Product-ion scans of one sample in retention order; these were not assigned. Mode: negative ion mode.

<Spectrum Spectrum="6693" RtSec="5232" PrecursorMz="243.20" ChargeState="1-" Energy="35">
<mz_values>225.23 225.87 197.12 199.18 227.17 181.21 212.91 183.04 207.36 164.95 200.83 113.09 94.80 87.12</mz_values>
<intensity_values>100 96 63 28 23 15 10 9 9 7 7 5 5 5</intensity_values>
</Spectrum>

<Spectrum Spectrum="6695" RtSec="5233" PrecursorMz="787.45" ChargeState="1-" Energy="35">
<mz_values>456.13 457.22 455.22 750.86 757.69 769.03 740.99 724.69 748.60 482.22 749.63 746.73 769.97 764.25</mz_values>
<intensity_values>100 38 28 9 8 7 6 6 5 4 4 3 3 3</intensity_values>
</Spectrum>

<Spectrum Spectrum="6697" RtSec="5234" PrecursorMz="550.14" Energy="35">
<mz_values>454.29 219.90 514.30 532.04 201.92 506.42 453.44 505.21 503.46 541.20 534.50 478.40 504.24 445.68</mz_values>
<intensity_values>100 74 34 13 10 10 10 9 7 7 6 6 6 4</intensity_values>
</Spectrum>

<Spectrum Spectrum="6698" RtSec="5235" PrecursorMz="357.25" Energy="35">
<mz_values>339.31 341.22 323.35 313.27 299.33 243.16 297.18 201.14 229.07 271.23 215.07</mz_values>
<intensity_values>100 17 9 8 4 4 4 4 3 3 3</intensity_values>
</Spectrum>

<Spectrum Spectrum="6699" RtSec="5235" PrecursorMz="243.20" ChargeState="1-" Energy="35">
<mz_values>225.16 225.94 197.25 199.04 227.07 207.12 181.15 172.89 210.84 215.26 111.19 183.50 92.83 201.84</mz_values>
<intensity_values>100 68 45 33 24 8 7 6 4 4 4 3 3 3</intensity_values>
</Spectrum>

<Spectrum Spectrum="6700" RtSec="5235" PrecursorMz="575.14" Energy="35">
<mz_values>531.13 501.28 530.02 556.42 478.45 529.13 243.99 528.25 557.57 560.18 486.94 454.31 428.07 565.33</mz_values>
<intensity_values>100 15 15 15 14 12 11 11 8 7 7 6 5 5</intensity_values>
</Spectrum>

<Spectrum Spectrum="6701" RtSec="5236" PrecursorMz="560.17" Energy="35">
<mz_values>514.22 524.08 541.84 513.57 446.35 393.38 464.18 542.63 426.37 516.19 358.30 260.07 506.13 492.19</mz_values>
<intensity_values>100 16 9 9 7 5 5 5 5 4 4 4 4 4</intensity_values>
</Spectrum>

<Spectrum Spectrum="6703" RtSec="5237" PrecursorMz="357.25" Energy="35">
<mz_values>339.28 341.26 313.25 323.29 299.33 315.29 285.19 271.28 215.08 185.13 321.43</mz_values>
<intensity_values>100 17 11 9 5 4 4 4 4 4 3</intensity_values>
</Spectrum>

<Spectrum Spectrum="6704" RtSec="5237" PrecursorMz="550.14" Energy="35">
<mz_values>454.28 219.93 201.86 514.20 504.38 506.41 531.61 532.52 541.16 526.93 488.85 490.74 375.03 507.12</mz_values>
<intensity_values>100 93 29 20 17 12 11 11 8 6 5 4 4 3</intensity_values>
</Spectrum>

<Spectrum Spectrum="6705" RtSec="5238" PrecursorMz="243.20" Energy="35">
<mz_values>225.09 197.18 225.94 227.03 113.23 207.03 198.99 184.94 213.37 174.85 189.13 181.03 198.35 129.01</mz_values>
<intensity_values>100 52 41 19 12 10 5 5 4 4 4 4 3 3</intensity_values>
</Spectrum>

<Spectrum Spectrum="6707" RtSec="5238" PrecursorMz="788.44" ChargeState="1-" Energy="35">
<mz_values>456.40 458.39 457.42 742.55 751.57 780.75 770.44 741.72 455.29 701.73 752.30 779.71 569.63 443.73</mz_values>
<intensity_values>100 78 58 50 23 19 19 16 12 12 11 10 8 7</intensity_values>
</Spectrum>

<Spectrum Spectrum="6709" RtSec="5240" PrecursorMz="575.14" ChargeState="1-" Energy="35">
<mz_values>531.06 501.34 529.33 519.29 528.49 457.32 478.02 557.45</mz_values>
<intensity_values>100 14 6 5 5 4 3 3</intensity_values>
</Spectrum>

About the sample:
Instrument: LTQ-FT (Thermo Fisher Scientific)
Sample: blank injection
Dataset: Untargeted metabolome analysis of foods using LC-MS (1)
